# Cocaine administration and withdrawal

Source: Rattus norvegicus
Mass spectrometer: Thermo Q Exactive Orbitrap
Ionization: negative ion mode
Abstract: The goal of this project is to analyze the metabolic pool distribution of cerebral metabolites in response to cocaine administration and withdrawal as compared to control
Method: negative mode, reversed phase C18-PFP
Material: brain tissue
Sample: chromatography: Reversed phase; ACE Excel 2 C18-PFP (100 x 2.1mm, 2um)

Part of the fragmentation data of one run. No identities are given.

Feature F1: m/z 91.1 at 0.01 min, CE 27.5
90.9 1.000
89.1 0.039
71.0 0.070
58.9 0.039

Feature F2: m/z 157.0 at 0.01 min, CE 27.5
157.0 1.000
139.1 0.025
138.0 0.012
129.0 0.017
113.2 0.053
112.5 0.036
111.1 0.011
101.1 0.011
99.0 0.009
96.8 0.018

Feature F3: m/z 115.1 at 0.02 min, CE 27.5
115.0 1.000
96.9 0.017
71.0 0.009

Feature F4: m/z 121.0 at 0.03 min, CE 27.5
120.9 1.000
93.0 0.011
77.0 0.038

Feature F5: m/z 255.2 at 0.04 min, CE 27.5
255.1 0.158
247.0 0.067
245.8 0.125
245.2 0.125
238.4 0.073
237.7 0.176
236.9 1.000
232.5 0.107
211.3 0.089
210.6 0.044

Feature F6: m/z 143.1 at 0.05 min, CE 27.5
143.1 1.000
125.1 0.035
124.0 0.010
114.9 0.007
114.1 0.006
101.4 0.013
99.1 0.033
98.0 0.015
97.1 0.011
83.1 0.006

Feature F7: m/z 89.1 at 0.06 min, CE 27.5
88.9 1.000
87.9 0.047

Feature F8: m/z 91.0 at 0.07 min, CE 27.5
91.0 1.000
88.7 0.018
71.0 0.056
59.0 0.037

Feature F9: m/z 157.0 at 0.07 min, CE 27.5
157.0 1.000
138.8 0.052
129.1 0.008
127.1 0.006
112.9 0.081
99.0 0.006
97.9 0.008
83.1 0.007

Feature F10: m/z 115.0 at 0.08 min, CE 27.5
115.0 1.000
96.9 0.020
70.9 0.013

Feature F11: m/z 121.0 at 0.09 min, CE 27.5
121.0 1.000
77.0 0.041

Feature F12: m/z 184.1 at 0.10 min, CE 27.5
167.3 0.176
165.8 0.121
165.0 0.638
155.1 0.105
141.1 0.275
140.2 0.237
139.1 1.000
101.1 0.171
89.0 0.278
69.0 0.097

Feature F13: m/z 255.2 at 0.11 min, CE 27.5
255.2 0.340
239.0 0.057
237.8 0.271
236.8 1.000
235.7 0.200
223.1 0.052
211.0 0.330
193.1 0.063
128.9 0.050
123.1 0.102

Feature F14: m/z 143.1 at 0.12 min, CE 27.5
143.1 1.000
125.0 0.056
114.4 0.018
98.9 0.077

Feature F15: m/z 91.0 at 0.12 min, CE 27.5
90.9 1.000
88.9 0.023
70.9 0.095
59.0 0.044

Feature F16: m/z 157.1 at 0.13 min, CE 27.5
157.1 1.000
142.1 0.006
139.2 0.034
129.1 0.010
125.0 0.006
113.0 0.075
111.8 0.008
100.9 0.031

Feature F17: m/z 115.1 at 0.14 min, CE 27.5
115.0 1.000
97.1 0.010

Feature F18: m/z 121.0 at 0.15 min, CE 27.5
120.9 1.000
101.1 0.007
77.9 0.007
76.9 0.045

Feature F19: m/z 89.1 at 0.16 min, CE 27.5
88.9 1.000
87.8 0.095

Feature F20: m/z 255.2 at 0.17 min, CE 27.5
255.1 0.331
246.8 0.187
245.9 0.050
245.0 0.056
236.8 1.000
235.9 0.352
233.0 0.071
231.9 0.074
212.0 0.062
211.1 0.145

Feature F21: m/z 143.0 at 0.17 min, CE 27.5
143.1 1.000
125.1 0.063
124.1 0.019
115.0 0.005
111.1 0.010
99.0 0.045
97.0 0.006
70.0 0.006

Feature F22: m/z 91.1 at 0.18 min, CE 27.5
91.0 1.000
88.9 0.029
71.0 0.025
58.9 0.012

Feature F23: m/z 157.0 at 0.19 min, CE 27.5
157.1 1.000
148.5 0.011
139.0 0.061
128.9 0.011
128.0 0.006
126.9 0.007
117.0 0.011
114.0 0.008
112.9 0.089
84.9 0.009

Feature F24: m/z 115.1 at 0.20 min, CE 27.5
115.0 1.000
97.0 0.011
70.9 0.021

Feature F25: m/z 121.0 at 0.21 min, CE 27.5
120.9 1.000
77.1 0.040

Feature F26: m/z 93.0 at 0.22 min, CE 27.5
92.9 1.000

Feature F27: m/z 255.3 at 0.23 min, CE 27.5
255.1 0.343
246.8 0.156
245.3 0.206
238.0 0.235
237.0 1.000
236.2 0.101
231.9 0.139
211.0 0.307
192.0 0.078
157.3 0.074

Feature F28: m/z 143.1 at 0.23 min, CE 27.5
143.0 1.000
134.5 0.011
125.1 0.026
114.0 0.006
99.1 0.042
97.1 0.008

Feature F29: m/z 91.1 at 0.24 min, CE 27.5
91.0 1.000
88.9 0.026
71.0 0.055
59.0 0.022

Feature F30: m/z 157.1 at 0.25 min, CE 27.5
157.0 1.000
139.0 0.055
129.0 0.006
127.1 0.010
113.9 0.006
113.0 0.067
110.9 0.012
95.0 0.010
71.0 0.012
59.1 0.011

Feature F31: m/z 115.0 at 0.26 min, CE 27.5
115.0 1.000
97.0 0.039
70.9 0.015

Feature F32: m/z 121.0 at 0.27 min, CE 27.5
121.0 1.000
77.0 0.054

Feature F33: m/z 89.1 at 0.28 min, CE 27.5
89.0 1.000
88.0 0.062

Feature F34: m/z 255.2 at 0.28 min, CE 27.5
255.1 0.264
246.2 0.078
244.8 0.049
243.1 0.079
238.0 0.172
237.0 1.000
236.4 0.121
211.5 0.093
192.1 0.019
185.2 0.032

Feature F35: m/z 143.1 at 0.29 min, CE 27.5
143.1 1.000
125.0 0.046
124.2 0.012
113.0 0.012
111.9 0.007
99.0 0.079
98.0 0.007

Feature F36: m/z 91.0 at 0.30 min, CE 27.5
91.0 1.000
88.9 0.028
70.9 0.072
58.9 0.035

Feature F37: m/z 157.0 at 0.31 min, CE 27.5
157.0 1.000
139.0 0.031
138.2 0.014
128.0 0.024
125.0 0.006
113.1 0.054
111.1 0.006
98.9 0.019
95.1 0.015
71.0 0.006

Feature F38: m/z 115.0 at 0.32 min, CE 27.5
115.0 1.000
97.1 0.009
71.0 0.023

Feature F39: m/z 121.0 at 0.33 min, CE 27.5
120.9 1.000
76.9 0.035

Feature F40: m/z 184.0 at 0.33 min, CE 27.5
165.1 1.000
164.4 0.229
155.0 0.168
141.0 0.245
140.1 0.165
138.9 0.732
124.9 0.326
109.0 0.160
101.1 0.118
88.9 0.311

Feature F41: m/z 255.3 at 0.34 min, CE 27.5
255.2 0.206
246.6 0.097
245.8 0.105
238.1 0.092
236.9 1.000
218.9 0.025
212.2 0.045
210.9 0.261
189.2 0.028
181.9 0.037

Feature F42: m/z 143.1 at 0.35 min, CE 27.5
143.1 1.000
125.0 0.057
115.1 0.038
113.9 0.008
99.1 0.076
97.9 0.011
97.0 0.005
59.0 0.009

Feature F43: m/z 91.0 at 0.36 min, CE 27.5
90.9 1.000
88.9 0.012
71.0 0.036
58.9 0.044

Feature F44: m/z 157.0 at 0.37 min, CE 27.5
157.0 1.000
139.0 0.053
113.1 0.048
112.4 0.010
111.0 0.008
94.9 0.012
71.0 0.006

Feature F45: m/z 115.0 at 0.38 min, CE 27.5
114.9 1.000
97.0 0.018
72.0 0.007
71.0 0.014

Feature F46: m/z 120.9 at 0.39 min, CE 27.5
121.0 1.000
77.0 0.049

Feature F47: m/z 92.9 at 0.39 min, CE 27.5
92.9 1.000
91.9 0.029

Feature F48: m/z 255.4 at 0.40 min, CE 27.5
255.5 0.104
247.2 0.133
246.1 0.210
238.0 0.160
236.9 1.000
236.1 0.164
233.1 0.056
211.7 0.052
211.0 0.243
206.2 0.065

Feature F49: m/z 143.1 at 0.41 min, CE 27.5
143.0 1.000
125.0 0.057
123.9 0.009
114.9 0.013
114.0 0.010
111.0 0.009
99.2 0.039
98.3 0.018
96.9 0.013

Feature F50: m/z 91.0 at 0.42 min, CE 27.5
90.9 1.000
89.0 0.043
70.9 0.052
59.0 0.036

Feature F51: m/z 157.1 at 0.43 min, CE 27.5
157.1 1.000
138.9 0.055
113.0 0.096
112.1 0.027
111.1 0.011
101.0 0.008
97.1 0.005

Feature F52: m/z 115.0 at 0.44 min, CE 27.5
115.0 1.000
97.0 0.018
71.1 0.010

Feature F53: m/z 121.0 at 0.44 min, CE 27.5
121.0 1.000
77.0 0.051

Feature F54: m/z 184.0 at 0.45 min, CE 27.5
165.9 0.211
165.0 1.000
140.9 0.119
140.1 0.278
139.1 0.823
113.1 0.082
109.0 0.134
100.8 0.164
99.4 0.096
89.0 0.325

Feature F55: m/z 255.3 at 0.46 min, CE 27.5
255.2 0.232
245.8 0.078
237.9 0.104
236.9 1.000
236.1 0.269
212.3 0.067
211.3 0.225
195.0 0.108
192.6 0.065
137.2 0.112

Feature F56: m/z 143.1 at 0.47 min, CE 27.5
143.0 1.000
125.0 0.041
114.0 0.005
99.0 0.054

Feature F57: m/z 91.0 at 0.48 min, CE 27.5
91.0 1.000
88.8 0.029
70.9 0.032
59.0 0.026

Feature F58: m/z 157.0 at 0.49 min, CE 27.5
157.1 1.000
139.0 0.040
138.1 0.014
129.1 0.021
113.2 0.037
112.0 0.008
111.1 0.006
70.9 0.013
59.0 0.006

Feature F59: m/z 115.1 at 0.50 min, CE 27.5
114.9 1.000
71.0 0.017

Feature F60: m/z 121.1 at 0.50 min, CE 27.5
121.0 1.000
76.9 0.041

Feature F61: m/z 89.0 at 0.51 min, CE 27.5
89.0 1.000
88.0 0.081

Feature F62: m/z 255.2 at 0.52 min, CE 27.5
254.9 0.317
238.0 0.061
236.8 1.000
212.1 0.022
211.0 0.189
209.1 0.048
195.1 0.027
193.1 0.137
192.1 0.033
157.4 0.024

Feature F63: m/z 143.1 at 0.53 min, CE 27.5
143.1 1.000
125.0 0.044
114.0 0.006
99.9 0.008
98.9 0.058
97.9 0.006

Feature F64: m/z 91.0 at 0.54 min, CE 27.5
91.0 1.000
89.0 0.028
71.0 0.042
59.0 0.043

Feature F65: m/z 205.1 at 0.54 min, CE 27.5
188.1 0.020
186.9 0.845
161.0 0.032
145.0 0.024
143.0 0.019
134.2 0.010
130.8 0.013
126.0 0.025
124.9 1.000
101.0 0.017

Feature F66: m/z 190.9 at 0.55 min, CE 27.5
172.9 0.501
147.0 1.000
131.0 0.011
129.0 0.062
111.0 0.825

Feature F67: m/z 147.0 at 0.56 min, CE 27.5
147.0 0.126
128.9 1.000

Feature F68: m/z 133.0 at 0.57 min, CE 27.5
133.0 1.000
115.0 0.231
87.0 0.007
71.0 0.005

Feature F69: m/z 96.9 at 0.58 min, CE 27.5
97.0 1.000
78.9 0.011

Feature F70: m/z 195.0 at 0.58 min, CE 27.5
177.0 1.000
96.9 0.044

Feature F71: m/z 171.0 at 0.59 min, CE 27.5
171.0 0.024
152.9 0.033
78.9 1.000

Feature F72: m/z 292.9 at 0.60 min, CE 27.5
194.9 1.000

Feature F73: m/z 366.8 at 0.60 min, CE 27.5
269.0 1.000

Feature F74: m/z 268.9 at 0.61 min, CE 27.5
251.0 0.037
176.9 0.011
170.9 1.000

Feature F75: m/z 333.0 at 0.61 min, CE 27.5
242.1 0.028
241.0 0.547
171.0 0.020
153.9 0.022
152.9 1.000

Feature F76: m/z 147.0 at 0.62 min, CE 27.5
147.0 0.066
129.0 0.069
128.0 1.000
101.9 0.034

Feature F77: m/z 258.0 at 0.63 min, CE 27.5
240.0 0.021
239.0 0.131
195.9 0.031
171.0 1.000
153.0 0.037

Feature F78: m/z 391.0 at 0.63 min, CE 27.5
333.1 0.052
195.2 1.000

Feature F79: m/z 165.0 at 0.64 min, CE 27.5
165.0 0.086
147.0 1.000
145.9 0.061
128.9 0.348
123.9 0.102
111.0 0.013
98.9 0.020
86.9 0.011
84.9 0.025
75.0 0.057

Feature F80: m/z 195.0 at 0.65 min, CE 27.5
177.0 0.330
158.9 0.143
141.0 0.013
129.1 1.000
99.0 0.054
87.0 0.013
74.8 0.022

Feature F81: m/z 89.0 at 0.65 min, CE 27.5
89.0 1.000
88.1 0.149

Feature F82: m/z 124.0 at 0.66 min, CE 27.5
124.0 1.000

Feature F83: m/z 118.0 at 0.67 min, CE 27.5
118.1 1.000
74.0 0.074

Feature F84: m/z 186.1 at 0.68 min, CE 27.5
168.0 0.561
167.0 1.000
165.9 0.446
149.0 0.175
148.0 0.470
147.0 0.526
124.1 0.466
93.0 0.207
91.9 0.320
91.0 0.207

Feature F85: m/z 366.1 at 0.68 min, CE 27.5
305.6 0.036
276.1 0.107
246.0 0.036
186.1 0.307
185.0 0.186
183.9 0.033
179.0 1.000
160.9 0.055
143.0 0.039
112.9 0.040

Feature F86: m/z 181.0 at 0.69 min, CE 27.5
163.0 1.000
162.0 0.281
160.9 0.146
149.0 0.159
143.0 0.213
130.9 0.218
118.9 0.500
113.0 0.206
101.0 0.554
88.9 0.518

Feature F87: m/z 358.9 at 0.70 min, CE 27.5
314.9 0.271
274.0 0.237
242.0 0.391
239.0 0.734
179.0 0.854
174.0 0.531
173.1 1.000
171.1 0.268
155.2 0.285
131.2 0.239

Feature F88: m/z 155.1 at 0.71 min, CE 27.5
155.0 0.982
137.1 0.175
136.4 0.091
110.0 0.011
108.9 1.000
72.9 0.010

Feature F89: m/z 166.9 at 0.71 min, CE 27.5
166.9 1.000
125.1 0.006
123.9 0.372

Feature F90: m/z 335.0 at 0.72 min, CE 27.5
167.1 1.000

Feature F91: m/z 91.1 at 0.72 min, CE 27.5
91.1 1.000
89.0 0.030
71.1 0.021
59.0 0.017

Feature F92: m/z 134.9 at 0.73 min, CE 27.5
135.0 0.037
91.0 1.000

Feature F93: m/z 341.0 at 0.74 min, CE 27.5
323.2 0.146
322.2 0.078
281.2 0.066
280.5 0.066
250.0 0.118
221.1 0.195
178.9 0.757
167.0 0.755
161.1 1.000
154.1 0.091

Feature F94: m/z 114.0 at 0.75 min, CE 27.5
114.1 1.000

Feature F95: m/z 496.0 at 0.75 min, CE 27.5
341.1 0.141
340.4 0.031
323.0 0.013
280.8 0.031
221.1 0.014
179.0 0.054
161.0 0.085
154.1 1.000

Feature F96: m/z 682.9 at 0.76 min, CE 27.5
664.9 0.018
622.9 0.121
592.5 0.021
520.9 0.018
503.1 0.053
502.3 0.021
341.0 1.000
323.2 0.057
280.9 0.027
221.1 0.049

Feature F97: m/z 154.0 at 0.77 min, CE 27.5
153.9 1.000
137.0 0.147
136.0 0.133
118.1 0.006
110.0 0.010
109.0 0.014
108.0 0.006
93.1 0.010

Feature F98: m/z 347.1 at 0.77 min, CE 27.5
212.0 0.014
211.0 1.000

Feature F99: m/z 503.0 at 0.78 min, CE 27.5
485.0 0.667
484.3 0.098
443.0 0.071
425.2 1.000
424.6 0.102
341.1 0.107
281.0 0.308
263.0 0.153
221.0 0.247
178.9 0.159

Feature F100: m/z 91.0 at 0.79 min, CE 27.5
91.1 1.000
89.0 0.017
71.0 0.033
59.0 0.022
